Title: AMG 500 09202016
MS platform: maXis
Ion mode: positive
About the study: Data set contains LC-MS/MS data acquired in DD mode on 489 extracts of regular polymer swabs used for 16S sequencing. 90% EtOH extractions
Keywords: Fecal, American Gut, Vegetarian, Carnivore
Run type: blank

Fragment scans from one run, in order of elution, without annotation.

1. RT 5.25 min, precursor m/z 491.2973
[81.0690 = 13 / 83.0861 = 8 / 95.0836 = 6 / 109.1011 = 9 / 119.0864 = 10 / 160.1021 = 6 / 273.2690 = 5 / 274.1705 = 5 / 459.9742 = 6 / 491.2967 = 100]

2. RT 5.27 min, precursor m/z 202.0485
[114.0326 = 8 / 120.9578 = 10 / 135.0891 = 11 / 155.9700 = 9 / 170.1123 = 11 / 189.1070 = 11 / 197.1284 = 12 / 202.0477 = 100]

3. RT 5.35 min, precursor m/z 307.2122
[137.0082 = 11 / 155.0192 = 23 / 171.0140 = 100 / 172.0129 = 8 / 223.1162 = 43 / 225.1194 = 9 / 239.1121 = 39 / 305.1507 = 11 / 305.2452 = 80 / 307.2107 = 80]

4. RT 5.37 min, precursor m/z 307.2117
[137.0076 = 10 / 153.0064 = 19 / 155.0196 = 36 / 171.0143 = 100 / 172.0162 = 8 / 223.1186 = 36 / 224.1130 = 15 / 239.1096 = 17 / 305.2444 = 32 / 307.2119 = 84]

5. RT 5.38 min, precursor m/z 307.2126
[137.0088 = 19 / 153.0051 = 13 / 155.0195 = 24 / 171.0140 = 96 / 172.0144 = 14 / 223.1179 = 36 / 224.1223 = 8 / 239.1100 = 29 / 305.2444 = 50 / 307.2118 = 100]

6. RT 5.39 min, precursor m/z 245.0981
[95.0486 = 12 / 145.1019 = 7 / 185.0541 = 7 / 208.1187 = 12 / 209.1900 = 8 / 212.1455 = 13 / 224.1585 = 12 / 228.8466 = 11 / 241.0934 = 9 / 245.1019 = 100]

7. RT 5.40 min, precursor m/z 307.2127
[98.9830 = 18 / 153.0052 = 21 / 155.0225 = 19 / 171.0146 = 83 / 190.0327 = 17 / 223.1181 = 32 / 239.1054 = 18 / 305.1535 = 38 / 305.2435 = 100 / 307.2122 = 82]

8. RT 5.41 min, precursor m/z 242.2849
[83.0856 = 16 / 88.0740 = 6 / 97.0995 = 13 / 126.1333 = 6 / 135.1204 = 7 / 141.0911 = 6 / 167.1453 = 14 / 169.1001 = 6 / 205.2001 = 10 / 242.2815 = 100]

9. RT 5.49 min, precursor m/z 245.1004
[85.1033 = 12 / 133.1004 = 13 / 155.0034 = 11 / 189.1320 = 14 / 212.1458 = 12 / 217.9341 = 12 / 226.2162 = 15 / 233.0981 = 10 / 243.2886 = 21 / 245.1004 = 100]

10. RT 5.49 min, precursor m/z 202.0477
[86.0923 = 12 / 87.0345 = 13 / 112.9697 = 12 / 113.1110 = 9 / 143.0831 = 9 / 157.9683 = 11 / 183.1092 = 12 / 184.0267 = 10 / 196.9670 = 10 / 202.0464 = 100]

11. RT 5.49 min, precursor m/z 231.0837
[128.8485 = 15 / 129.0487 = 9 / 189.9335 = 25 / 196.0593 = 11 / 231.0839 = 100]

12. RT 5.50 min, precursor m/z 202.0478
[156.9756 = 5 / 160.1230 = 6 / 169.9386 = 5 / 174.9898 = 8 / 177.9564 = 6 / 180.1244 = 8 / 182.9567 = 6 / 202.0459 = 100]

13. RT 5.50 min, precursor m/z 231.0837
[135.0465 = 9 / 144.9909 = 7 / 149.0732 = 13 / 155.0715 = 8 / 164.9088 = 8 / 185.0811 = 11 / 185.9303 = 3 / 225.9441 = 7 / 231.0839 = 100]

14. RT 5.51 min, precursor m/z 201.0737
[84.0916 = 26 / 87.0315 = 28 / 91.0520 = 19 / 153.9573 = 21 / 173.0864 = 16 / 184.1203 = 21 / 185.1151 = 15 / 188.1252 = 54 / 197.1266 = 34 / 201.0700 = 100]

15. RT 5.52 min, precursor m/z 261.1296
[113.9617 = 7 / 134.0153 = 8 / 137.0975 = 8 / 165.1634 = 6 / 177.1636 = 8 / 259.1138 = 15 / 261.1306 = 100]

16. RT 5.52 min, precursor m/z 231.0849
[75.0437 = 12 / 142.0756 = 7 / 150.0819 = 10 / 158.0163 = 8 / 174.8105 = 6 / 175.0218 = 7 / 175.7957 = 4 / 176.0808 = 5 / 231.0822 = 100]

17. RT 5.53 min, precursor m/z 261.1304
[79.0533 = 7 / 85.0986 = 9 / 113.0906 = 6 / 155.9751 = 9 / 162.0597 = 10 / 169.1900 = 7 / 175.1470 = 8 / 199.9324 = 9 / 238.8848 = 6 / 261.1293 = 100]

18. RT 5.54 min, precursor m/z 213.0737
[83.0518 = 11 / 95.0148 = 15 / 133.0864 = 33 / 147.0407 = 12 / 158.0240 = 13 / 169.1242 = 24 / 186.9295 = 22 / 190.0267 = 16 / 195.1207 = 35 / 213.0743 = 100]

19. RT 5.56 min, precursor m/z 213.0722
[97.1015 = 5 / 110.0980 = 7 / 111.1126 = 14 / 132.0434 = 6 / 163.9119 = 7 / 177.1647 = 6 / 213.0751 = 100]

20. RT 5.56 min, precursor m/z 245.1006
[89.0608 = 8 / 137.0967 = 7 / 144.0594 = 14 / 160.0922 = 10 / 163.1456 = 11 / 185.9222 = 5 / 196.9982 = 7 / 220.1430 = 10 / 221.1507 = 46 / 245.0992 = 100]

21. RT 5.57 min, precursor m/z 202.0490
[144.0449 = 12 / 177.9534 = 18 / 185.1548 = 8 / 198.1357 = 15 / 202.0478 = 100]

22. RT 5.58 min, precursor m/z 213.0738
[81.0700 = 13 / 83.0501 = 30 / 83.0839 = 10 / 89.0591 = 18 / 97.1011 = 18 / 129.0459 = 25 / 130.1251 = 8 / 194.1164 = 14 / 213.0734 = 100]

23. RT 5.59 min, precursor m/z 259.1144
[92.9417 = 6 / 99.0413 = 8 / 128.0325 = 9 / 145.0986 = 8 / 155.0848 = 2 / 168.0522 = 6 / 169.0564 = 6 / 231.0783 = 4 / 257.1175 = 7 / 259.1160 = 100]

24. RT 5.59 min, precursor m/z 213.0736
[83.0847 = 14 / 89.0577 = 7 / 111.0816 = 9 / 186.9936 = 9 / 195.1271 = 42 / 196.1278 = 10 / 213.0745 = 100]

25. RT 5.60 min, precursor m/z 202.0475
[119.9515 = 12 / 149.9607 = 8 / 156.0498 = 11 / 157.0292 = 5 / 161.1309 = 10 / 175.9914 = 10 / 177.9520 = 13 / 202.0493 = 100]

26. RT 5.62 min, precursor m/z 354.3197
[79.0226 = 12 / 113.0260 = 11 / 117.0723 = 15 / 131.0892 = 28 / 135.0857 = 11 / 313.2903 = 37 / 314.2943 = 11 / 331.3025 = 100 / 349.3117 = 28 / 354.3150 = 23]

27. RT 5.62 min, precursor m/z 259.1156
[83.0850 = 8 / 163.0749 = 4 / 170.0920 = 6 / 176.1166 = 5 / 241.2799 = 6 / 243.9308 = 3 / 259.1142 = 100]

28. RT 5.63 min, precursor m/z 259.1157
[97.1014 = 12 / 100.0491 = 6 / 103.0740 = 6 / 163.1197 = 6 / 170.0190 = 6 / 204.1256 = 6 / 241.1640 = 5 / 249.9044 = 4 / 259.1159 = 100]

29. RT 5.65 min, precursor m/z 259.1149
[116.1061 = 7 / 135.1188 = 6 / 167.0530 = 3 / 239.2430 = 9 / 241.2369 = 6 / 259.1132 = 100]

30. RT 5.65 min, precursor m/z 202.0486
[141.0541 = 9 / 155.9765 = 11 / 156.9790 = 9 / 177.9497 = 9 / 188.1227 = 3 / 202.0495 = 100]

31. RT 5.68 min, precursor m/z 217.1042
[110.1072 = 2 / 121.1025 = 2 / 144.9821 = 2 / 181.1133 = 2 / 198.1220 = 2 / 199.1307 = 2 / 210.9590 = 3 / 215.0956 = 2 / 217.1049 = 100]

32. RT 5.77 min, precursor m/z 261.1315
[91.0566 = 8 / 121.9679 = 11 / 185.1164 = 9 / 198.9428 = 8 / 239.8971 = 6 / 241.2734 = 4 / 244.8011 = 4 / 245.0608 = 7 / 259.1063 = 7 / 261.1283 = 100]

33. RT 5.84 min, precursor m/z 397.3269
[145.0532 = 4 / 153.0472 = 9 / 154.0591 = 11 / 165.1627 = 4 / 167.0671 = 6 / 167.1098 = 5 / 379.3146 = 100 / 380.3151 = 28 / 381.3167 = 6 / 397.3237 = 45]

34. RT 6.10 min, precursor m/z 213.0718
[129.0468 = 21 / 131.0206 = 9 / 133.0857 = 13 / 155.0719 = 8 / 166.1528 = 13 / 172.9772 = 7 / 195.1169 = 9 / 195.1384 = 10 / 213.0733 = 100]

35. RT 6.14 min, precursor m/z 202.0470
[77.0055 = 10 / 87.0304 = 14 / 132.9586 = 11 / 143.9778 = 10 / 153.9609 = 15 / 165.1355 = 14 / 176.9677 = 13 / 177.9619 = 23 / 197.1299 = 12 / 202.0492 = 100]

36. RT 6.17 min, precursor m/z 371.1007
[91.0580 = 100 / 119.0890 = 20 / 193.1972 = 20 / 268.9811 = 22 / 285.0125 = 34 / 299.0616 = 25 / 310.2996 = 19 / 311.2943 = 23 / 355.0719 = 99 / 356.0570 = 32]

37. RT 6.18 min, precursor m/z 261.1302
[85.0983 = 7 / 220.9357 = 5 / 233.2149 = 6 / 261.1285 = 100]

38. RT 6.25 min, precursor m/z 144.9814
[121.9653 = 100 / 144.9819 = 18]

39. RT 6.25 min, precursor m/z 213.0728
[97.0985 = 12 / 109.0948 = 12 / 126.0863 = 12 / 129.0484 = 16 / 133.0834 = 10 / 136.8942 = 9 / 195.1255 = 19 / 213.0764 = 100]

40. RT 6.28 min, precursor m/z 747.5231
[81.0319 = 3 / 95.0854 = 4 / 107.0851 = 3 / 121.0997 = 3 / 187.1507 = 3 / 569.4186 = 4 / 629.4348 = 5 / 745.4100 = 3 / 745.5062 = 3 / 747.5269 = 100]

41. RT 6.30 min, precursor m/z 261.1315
[123.0757 = 4 / 177.1644 = 13 / 199.1683 = 6 / 207.0647 = 12 / 216.0607 = 15 / 255.8897 = 10 / 261.1323 = 100]

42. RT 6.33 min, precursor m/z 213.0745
[79.0539 = 13 / 111.0334 = 16 / 125.0965 = 14 / 143.9734 = 14 / 145.0388 = 11 / 161.1282 = 13 / 213.0742 = 100]

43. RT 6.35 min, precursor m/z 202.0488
[107.0275 = 16 / 142.1090 = 6 / 143.0845 = 21 / 153.9607 = 11 / 161.9411 = 15 / 202.0483 = 100]

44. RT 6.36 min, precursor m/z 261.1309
[75.0421 = 8 / 93.0338 = 6 / 113.0935 = 5 / 121.0991 = 7 / 133.1003 = 5 / 139.1111 = 5 / 144.0436 = 8 / 183.1779 = 7 / 199.1667 = 11 / 261.1304 = 100]

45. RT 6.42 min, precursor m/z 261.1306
[97.0631 = 5 / 123.0076 = 9 / 173.0598 = 10 / 187.1482 = 10 / 204.9864 = 6 / 245.1710 = 12 / 259.1101 = 4 / 261.1300 = 100]

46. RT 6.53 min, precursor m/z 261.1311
[95.0480 = 15 / 107.0869 = 6 / 226.8945 = 7 / 259.1126 = 19 / 261.1309 = 100]

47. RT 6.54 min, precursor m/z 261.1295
[81.0675 = 3 / 123.0088 = 8 / 137.1281 = 6 / 149.1319 = 4 / 224.1273 = 6 / 235.9705 = 7 / 259.1112 = 10 / 261.1316 = 100]

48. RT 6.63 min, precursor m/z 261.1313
[113.9644 = 10 / 123.1102 = 4 / 200.8619 = 10 / 226.8822 = 10 / 249.9174 = 13 / 259.1060 = 7 / 261.1291 = 100]

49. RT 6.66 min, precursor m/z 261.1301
[91.0340 = 7 / 93.0680 = 11 / 119.0862 = 7 / 133.1012 = 12 / 161.1284 = 6 / 220.0581 = 6 / 224.8779 = 5 / 233.9083 = 11 / 259.1124 = 8 / 261.1328 = 100]

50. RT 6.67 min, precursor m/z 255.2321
[79.0550 = 4 / 87.0440 = 6 / 96.0867 = 8 / 97.0699 = 7 / 115.0772 = 6 / 121.0966 = 10 / 153.0893 = 4 / 158.0998 = 5 / 237.2010 = 5 / 255.2348 = 100]

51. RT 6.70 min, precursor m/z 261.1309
[163.1068 = 9 / 201.8521 = 4 / 259.1145 = 7 / 261.1289 = 100]

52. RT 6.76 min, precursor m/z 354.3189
[79.0224 = 29 / 95.0157 = 31 / 117.0726 = 19 / 131.0874 = 18 / 145.1039 = 16 / 313.2855 = 35 / 331.3029 = 100 / 332.3067 = 26 / 349.3133 = 37 / 354.3191 = 20]

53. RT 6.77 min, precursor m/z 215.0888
[87.0449 = 4 / 168.9979 = 4 / 215.0885 = 100]

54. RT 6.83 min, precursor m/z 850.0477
[243.9409 = 6 / 245.9389 = 6 / 283.2637 = 13 / 311.2929 = 5 / 543.9589 = 5 / 563.9614 = 5 / 675.9827 = 7 / 807.9996 = 100 / 809.0059 = 14 / 850.0463 = 8]

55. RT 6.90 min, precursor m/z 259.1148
[83.0897 = 4 / 96.0892 = 6 / 159.1168 = 5 / 162.1345 = 8 / 185.1330 = 5 / 199.1702 = 11 / 241.2769 = 7 / 241.8798 = 5 / 259.1140 = 100]

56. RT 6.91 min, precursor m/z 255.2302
[97.0991 = 13 / 109.0978 = 11 / 115.0767 = 15 / 137.0945 = 8 / 143.1088 = 20 / 157.1035 = 10 / 221.1303 = 9 / 237.2166 = 14 / 239.1519 = 8 / 255.2325 = 100]

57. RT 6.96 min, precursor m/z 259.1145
[81.0684 = 9 / 105.0685 = 5 / 107.0869 = 13 / 133.0081 = 6 / 229.9955 = 6 / 257.2486 = 6 / 259.1149 = 100]

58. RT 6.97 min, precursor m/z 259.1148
[149.0974 = 5 / 150.1360 = 6 / 155.9342 = 6 / 188.1184 = 7 / 248.9167 = 4 / 259.1159 = 100]

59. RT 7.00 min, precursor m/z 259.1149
[95.0077 = 7 / 184.1398 = 6 / 199.1691 = 7 / 208.8900 = 9 / 217.9427 = 7 / 259.1155 = 100]

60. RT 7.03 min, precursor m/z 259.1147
[128.0697 = 6 / 217.1972 = 3 / 240.2721 = 5 / 257.0988 = 3 / 257.2406 = 3 / 259.1158 = 100]

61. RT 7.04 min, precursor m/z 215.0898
[101.0454 = 8 / 154.1732 = 7 / 180.0751 = 5 / 215.0882 = 100]

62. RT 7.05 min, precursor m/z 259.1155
[81.0688 = 9 / 226.8918 = 5 / 230.2494 = 12 / 243.2169 = 7 / 257.2784 = 7 / 259.1148 = 100]

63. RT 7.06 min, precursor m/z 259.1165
[95.0140 = 5 / 121.0997 = 6 / 127.0988 = 6 / 161.0967 = 7 / 161.1347 = 4 / 203.9745 = 4 / 257.0996 = 5 / 257.2469 = 10 / 259.1169 = 100]

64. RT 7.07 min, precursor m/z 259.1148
[229.1446 = 11 / 257.1005 = 7 / 259.1124 = 100]

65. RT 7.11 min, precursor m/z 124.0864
[83.0631 = 16 / 84.0512 = 11 / 124.0876 = 100]

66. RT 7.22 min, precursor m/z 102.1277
[84.0888 = 9 / 85.8254 = 4 / 93.3413 = 9 / 102.1281 = 100]

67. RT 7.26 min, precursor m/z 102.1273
[101.0685 = 5 / 101.9039 = 7 / 102.0969 = 5 / 102.1275 = 100]

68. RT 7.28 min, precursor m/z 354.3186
[95.0155 = 24 / 113.0282 = 12 / 117.0713 = 30 / 131.0883 = 25 / 145.1032 = 12 / 313.2895 = 45 / 331.3002 = 100 / 332.3050 = 26 / 349.3127 = 14 / 354.3205 = 27]

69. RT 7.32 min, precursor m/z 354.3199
[75.0274 = 18 / 77.0054 = 25 / 79.0205 = 16 / 95.0162 = 27 / 117.0740 = 36 / 131.0896 = 21 / 313.2884 = 60 / 331.3033 = 100 / 332.3014 = 23 / 354.3218 = 22]

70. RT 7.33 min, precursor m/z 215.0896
[214.0884 = 10 / 215.0897 = 100]

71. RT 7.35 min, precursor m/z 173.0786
[155.1424 = 5 / 156.9752 = 10 / 167.9720 = 6 / 173.0766 = 100]

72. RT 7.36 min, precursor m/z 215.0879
[125.0942 = 9 / 215.0888 = 100]

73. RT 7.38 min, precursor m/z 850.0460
[185.1350 = 6 / 245.9373 = 12 / 283.2623 = 86 / 284.2663 = 14 / 311.2948 = 52 / 312.2976 = 13 / 675.9793 = 13 / 808.0012 = 100 / 809.0029 = 23 / 850.0505 = 13]

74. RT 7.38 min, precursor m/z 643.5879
[81.0665 = 7 / 137.0079 = 8 / 140.0777 = 8 / 153.0014 = 17 / 155.0201 = 21 / 171.0134 = 100 / 183.1696 = 7 / 391.3037 = 10 / 641.3294 = 7 / 643.5889 = 59]

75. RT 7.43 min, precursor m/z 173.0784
[87.0424 = 19 / 143.9645 = 4 / 173.0790 = 100]

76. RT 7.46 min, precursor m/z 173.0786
[95.0869 = 8 / 130.0921 = 8 / 155.1405 = 4 / 173.0778 = 100]

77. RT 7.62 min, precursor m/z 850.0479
[245.9366 = 9 / 246.9209 = 4 / 283.2632 = 100 / 284.2671 = 17 / 311.2939 = 77 / 312.2974 = 18 / 675.9792 = 9 / 807.9998 = 75 / 809.0056 = 12 / 850.0470 = 8]

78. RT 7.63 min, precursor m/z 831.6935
[91.0545 = 1 / 175.1456 = 1 / 283.2623 = 100 / 284.2662 = 15 / 285.2657 = 1 / 311.2940 = 87 / 312.2984 = 17 / 313.3026 = 2 / 807.9926 = 1]

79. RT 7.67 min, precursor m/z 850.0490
[245.9378 = 5 / 283.2624 = 100 / 284.2664 = 20 / 311.2949 = 88 / 312.2976 = 20 / 655.9788 = 3 / 675.9805 = 6 / 808.0010 = 54 / 809.0089 = 4 / 850.0471 = 7]

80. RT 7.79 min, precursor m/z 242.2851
[122.1053 = 7 / 223.2039 = 8 / 224.2033 = 5 / 227.8900 = 5 / 242.2861 = 100]

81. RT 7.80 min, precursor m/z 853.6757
[245.9385 = 1 / 283.2639 = 7 / 284.2678 = 4 / 311.2942 = 6 / 312.2976 = 6 / 808.0016 = 7 / 809.0009 = 2 / 849.7206 = 4 / 850.7225 = 2 / 853.6760 = 100]

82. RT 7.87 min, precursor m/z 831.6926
[283.2629 = 100 / 284.2666 = 19 / 285.2657 = 2 / 311.2943 = 99 / 312.2976 = 18 / 313.3007 = 3]

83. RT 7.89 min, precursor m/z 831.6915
[283.2631 = 96 / 284.2670 = 19 / 285.2700 = 3 / 311.2948 = 100 / 312.2975 = 21 / 313.3012 = 3 / 829.6006 = 1]

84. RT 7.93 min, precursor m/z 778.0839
[149.1315 = 12 / 184.0784 = 13 / 243.9393 = 13 / 439.3066 = 12 / 440.3024 = 13 / 449.9558 = 16 / 693.9910 = 100 / 736.0319 = 47 / 737.0452 = 16 / 775.5585 = 16]

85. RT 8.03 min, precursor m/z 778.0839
[158.9854 = 20 / 243.9392 = 16 / 439.3019 = 74 / 440.3076 = 13 / 607.4865 = 18 / 693.9915 = 100 / 736.0454 = 37 / 737.0466 = 16 / 775.6858 = 20 / 778.0775 = 12]

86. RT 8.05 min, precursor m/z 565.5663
[281.2993 = 19 / 282.2807 = 99 / 283.2830 = 16 / 299.3029 = 24 / 309.3302 = 25 / 310.3115 = 100 / 311.3153 = 17 / 327.3364 = 28 / 409.3228 = 10 / 565.5704 = 52]

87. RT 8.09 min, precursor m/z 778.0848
[243.9425 = 17 / 317.9422 = 12 / 409.9494 = 10 / 429.9494 = 12 / 449.9664 = 12 / 561.9722 = 13 / 693.9933 = 100 / 694.9929 = 13 / 736.0389 = 62 / 778.0886 = 19]

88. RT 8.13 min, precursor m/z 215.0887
[79.0539 = 9 / 119.0855 = 14 / 121.0937 = 5 / 123.1173 = 12 / 128.0632 = 17 / 131.0436 = 11 / 179.1372 = 6 / 215.0867 = 100]

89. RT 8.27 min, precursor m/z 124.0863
[113.9634 = 12 / 124.0867 = 100]

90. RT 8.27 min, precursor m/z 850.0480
[245.9366 = 13 / 246.9189 = 6 / 283.2627 = 88 / 284.2649 = 12 / 311.2955 = 77 / 312.2971 = 14 / 675.9816 = 13 / 808.0003 = 100 / 809.0024 = 15 / 850.0437 = 11]

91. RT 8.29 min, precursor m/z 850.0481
[243.9387 = 5 / 245.9347 = 10 / 283.2639 = 71 / 284.2646 = 11 / 311.2946 = 71 / 312.2980 = 15 / 675.9827 = 11 / 808.0015 = 100 / 809.0084 = 12 / 850.0541 = 7]

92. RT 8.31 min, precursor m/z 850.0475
[245.9357 = 6 / 246.9222 = 9 / 283.2634 = 23 / 284.2690 = 5 / 311.2954 = 24 / 312.2992 = 6 / 675.9830 = 6 / 807.9992 = 100 / 809.0051 = 13 / 850.0528 = 7]

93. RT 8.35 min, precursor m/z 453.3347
[97.0999 = 35 / 98.9825 = 32 / 107.0846 = 16 / 177.1698 = 15 / 187.0368 = 60 / 188.0986 = 11 / 190.0618 = 12 / 382.2361 = 14 / 419.2292 = 12 / 453.3311 = 100]

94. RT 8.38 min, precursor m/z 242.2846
[97.0664 = 9 / 125.1347 = 8 / 129.0969 = 11 / 135.0800 = 6 / 137.0474 = 7 / 171.0751 = 9 / 175.0946 = 5 / 206.1928 = 6 / 223.1698 = 7 / 242.2815 = 100]

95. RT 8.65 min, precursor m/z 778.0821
[243.9381 = 8 / 244.9268 = 6 / 297.9343 = 7 / 429.9495 = 9 / 449.9591 = 7 / 542.9734 = 6 / 561.9707 = 13 / 693.9926 = 100 / 695.0046 = 13 / 736.0455 = 55]

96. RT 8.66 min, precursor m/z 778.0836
[243.9432 = 14 / 245.9340 = 7 / 317.9393 = 5 / 469.9727 = 5 / 541.9606 = 6 / 579.9877 = 6 / 693.9896 = 100 / 694.9852 = 8 / 736.0351 = 28 / 778.0898 = 11]

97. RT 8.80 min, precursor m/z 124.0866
[83.0586 = 5 / 124.0866 = 100]

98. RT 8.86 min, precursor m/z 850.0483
[245.9374 = 9 / 246.9207 = 5 / 283.2624 = 9 / 297.2783 = 4 / 311.2931 = 12 / 563.9667 = 4 / 675.9783 = 12 / 808.0029 = 100 / 809.0039 = 17 / 850.0421 = 4]

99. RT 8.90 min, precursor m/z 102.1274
[101.0290 = 3 / 101.0517 = 5 / 101.0696 = 10 / 102.0541 = 3 / 102.1274 = 100]

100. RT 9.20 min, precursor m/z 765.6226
[89.0590 = 1 / 120.0931 = 1 / 200.0802 = 1 / 214.9914 = 1 / 284.2588 = 1 / 311.2946 = 1 / 428.3206 = 1 / 683.8337 = 1 / 750.6251 = 1 / 765.6238 = 100]
